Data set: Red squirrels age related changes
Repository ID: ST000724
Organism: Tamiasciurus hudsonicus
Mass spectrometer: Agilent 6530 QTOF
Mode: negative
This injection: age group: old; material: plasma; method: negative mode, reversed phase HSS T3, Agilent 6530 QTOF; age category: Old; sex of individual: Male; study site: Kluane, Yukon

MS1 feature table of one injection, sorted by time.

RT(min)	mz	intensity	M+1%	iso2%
22.96	662.423	7.9e3	62	-
22.96	134.894	7.8e3	14	-
22.96	926.704	7.4e3	71	30
22.96	407.193	7.0e3	-	-
22.96	721.460	6.5e3	49	-
22.96	957.709	6.2e3	75	-
22.96	426.173	5.4e3	34	-
22.96	468.182	5.4e3	-	-
22.96	883.706	5.0e3	63	24
22.96	951.691	4.9e3	59	25
22.96	313.169	4.7e3	-	-
22.96	643.444	4.5e3	-	-
22.96	398.160	4.5e3	-	-
22.96	644.439	4.5e3	-	-
22.96	215.032	4.4e3	-	-
22.96	193.857	4.2e3	-	-
22.96	461.313	4.1e3	28	-
22.96	748.448	3.8e3	55	53
22.96	613.522	3.8e3	42	51
22.96	379.173	3.5e3	-	-
22.96	752.406	3.4e3	54	91
22.96	680.426	3.3e3	57	57
22.96	645.440	3.3e3	-	-
22.96	128.950	3.3e3	-	-
22.96	485.211	3.2e3	-	-
22.96	885.549	2.9e3	-	-
22.96	969.661	2.9e3	55	48
22.96	473.361	2.8e3	-	-
22.96	416.144	2.8e3	-	-
22.96	98.939	2.7e3	-	-
22.96	323.191	2.4e3	-	-
22.96	407.121	2.3e3	-	-
22.96	684.419	2.3e3	-	-
22.96	118.925	2.2e3	-	-
22.96	685.418	2.1e3	-	-
22.96	740.517	2.1e3	52	-
22.96	959.691	2.1e3	-	-
22.96	676.461	1.9e3	-	-
22.96	688.455	1.9e3	-	-
22.96	727.607	1.9e3	58	-
22.96	656.410	1.8e3	-	-
22.96	380.171	1.7e3	-	-
22.97	393.289	7.2e3	-	-
22.97	665.429	7.1e3	42	41
22.97	704.429	6.1e3	67	31
22.97	458.155	5.2e3	38	-
22.97	191.860	4.7e3	-	-
22.97	905.828	3.5e3	67	-
22.97	153.869	3.4e3	-	-
22.97	715.441	3.1e3	56	26
22.97	446.085	3.0e3	-	-
22.97	502.174	2.9e3	52	68
22.97	662.540	2.9e3	-	-
22.97	994.713	2.8e3	70	39
22.97	117.929	2.3e3	-	-
22.97	758.452	2.0e3	59	-
22.97	861.550	1.9e3	68	-
22.97	481.333	1.8e3	-	-
22.97	810.423	1.7e3	58	82
22.97	940.681	1.7e3	93	-
22.97	394.285	1.7e3	-	-
22.97	694.434	1.7e3	59	79
22.98	832.643	1.2e4	55	17
22.98	900.636	4.5e3	-	-
22.98	669.579	3.3e3	50	-
22.98	657.397	2.9e3	40	-
22.98	155.866	2.5e3	-	-
22.99	508.340	5.0e3	32	-
22.99	755.524	4.3e3	61	-
22.99	586.365	7.4e3	34	48
22.99	664.396	5.8e3	-	-
22.99	396.198	1.9e3	-	-
23.00	678.454	5.4e3	63	-
23.00	469.182	2.2e3	-	-
23.00	680.438	2.1e3	-	-
23.00	693.456	1.9e3	-	-
23.00	573.474	1.7e3	-	-
23.01	410.178	7.6e3	-	-
23.01	585.190	1.9e3	-	-
23.04	622.410	2.5e3	35	-
23.04	379.157	1.9e3	-	-
23.04	479.221	4.2e3	-	-
23.04	369.173	2.0e3	-	-
23.05	443.242	7.2e3	-	-
23.05	442.203	5.4e3	-	-
23.05	337.236	4.0e3	21	-
23.05	615.535	3.8e3	47	-
23.05	409.153	2.5e3	-	-
23.05	398.179	2.4e3	-	-
23.05	481.336	2.0e3	-	-
23.05	315.255	1.9e3	-	-
23.05	388.148	1.9e3	-	-
23.05	666.447	1.9e3	-	-
23.06	704.468	2.3e3	-	-
23.07	480.220	8.6e3	43	15
23.07	375.252	8.5e3	21	-
23.07	455.197	6.7e3	36	45
23.07	653.553	4.5e3	60	18
23.07	343.241	3.4e3	-	-
23.07	436.190	3.0e3	-	-
23.07	365.223	2.8e3	-	-
23.07	494.198	2.0e3	-	-
23.07	437.209	1.8e3	-	-
23.07	705.472	1.7e3	-	-
23.07	446.181	1.7e3	-	-
23.08	447.163	3.3e3	-	-
23.08	426.167	2.5e3	-	-
23.08	742.494	2.1e3	-	-
23.08	470.192	1.7e3	-	-
23.09	447.169	2.7e3	-	-
23.10	397.333	2.3e3	27	-
23.11	492.352	3.3e3	-	-
23.12	217.952	7.8e3	19	7
23.12	443.201	1.9e3	-	-
23.13	357.279	5.9e3	26	-
23.13	146.924	3.2e3	-	-
23.13	173.958	2.7e3	-	-
23.13	468.216	2.6e3	-	-
23.14	610.409	3.4e3	38	-
23.14	138.894	2.0e3	-	-
23.14	231.931	1.8e3	-	-
23.14	858.538	1.8e3	41	-
23.14	192.928	2.7e3	-	-
23.16	119.908	4.3e3	-	-
23.17	145.925	2.9e3	-	-
23.19	494.362	2.4e3	-	-
23.19	165.895	1.9e3	-	-
23.19	180.973	1.8e3	-	-
23.19	163.898	5.5e3	-	-
23.19	173.926	4.8e3	-	-
23.19	129.936	3.8e3	-	-
23.19	207.052	2.2e3	-	-
23.19	168.030	1.9e3	-	-
23.19	715.501	1.8e3	49	-
23.20	119.036	1.0e4	-	-
23.20	333.279	7.7e3	28	-
23.20	255.233	7.4e3	-	-
23.20	491.359	6.5e3	40	21
23.20	393.270	5.3e3	-	-
23.20	101.935	5.1e3	-	-
23.20	629.553	4.5e3	44	-
23.20	499.379	3.9e3	37	-
23.20	481.328	3.1e3	38	42
23.20	215.033	3.0e3	-	-
23.20	161.045	2.8e3	-	-
23.20	573.451	2.8e3	42	-
23.20	449.313	2.8e3	29	-
23.20	207.050	2.6e3	-	-
23.20	593.475	2.5e3	55	-
23.20	197.022	2.4e3	-	-
23.20	571.434	2.1e3	-	-
23.20	101.023	1.9e3	-	-
23.20	501.392	1.7e3	-	-
23.21	729.624	4.1e3	56	31
23.21	463.326	2.4e3	32	-
23.22	932.751	9.6e3	80	38
23.22	708.462	9.1e3	54	25
23.22	470.198	7.4e3	39	-
23.22	567.536	4.4e3	42	-
23.22	411.138	4.0e3	-	-
23.22	692.492	3.7e3	57	-
23.22	659.435	3.5e3	45	78
23.22	601.205	3.5e3	43	-
23.22	481.210	2.7e3	-	-
23.22	587.202	2.4e3	-	-
23.22	825.470	1.9e3	80	38
23.22	839.473	1.9e3	-	-
23.22	946.729	1.7e3	94	-
23.22	454.223	1.7e3	-	-
23.23	446.190	9.3e3	31	41
23.23	460.171	5.4e3	40	40
23.23	428.188	3.7e3	41	19
23.23	684.457	3.5e3	53	58
23.23	409.139	2.4e3	-	-
23.23	398.214	2.3e3	-	-
23.23	715.474	2.2e3	41	-
23.23	671.459	2.1e3	41	-
23.23	670.464	2.0e3	-	-
23.23	381.197	1.9e3	-	-
23.23	762.473	1.8e3	53	-
23.24	419.239	1.1e4	22	-
23.24	341.223	1.1e4	23	35
23.24	657.505	1.1e4	41	-
23.24	409.210	5.4e3	-	-
23.24	725.491	4.5e3	42	-
23.24	907.726	4.0e3	61	59
23.24	895.773	3.6e3	52	23
23.24	428.191	3.5e3	43	20
23.24	666.455	3.3e3	66	26
23.24	719.473	3.0e3	-	-
23.24	963.755	2.6e3	81	-
23.24	648.471	2.3e3	63	-
23.24	647.477	2.3e3	-	-
23.24	440.157	2.2e3	-	-
23.24	957.737	2.2e3	61	-
23.24	411.199	2.0e3	-	-
23.24	437.199	2.0e3	-	-
23.24	487.228	3.9e3	28	-
23.24	477.197	2.3e3	-	-
23.24	399.194	2.0e3	-	-
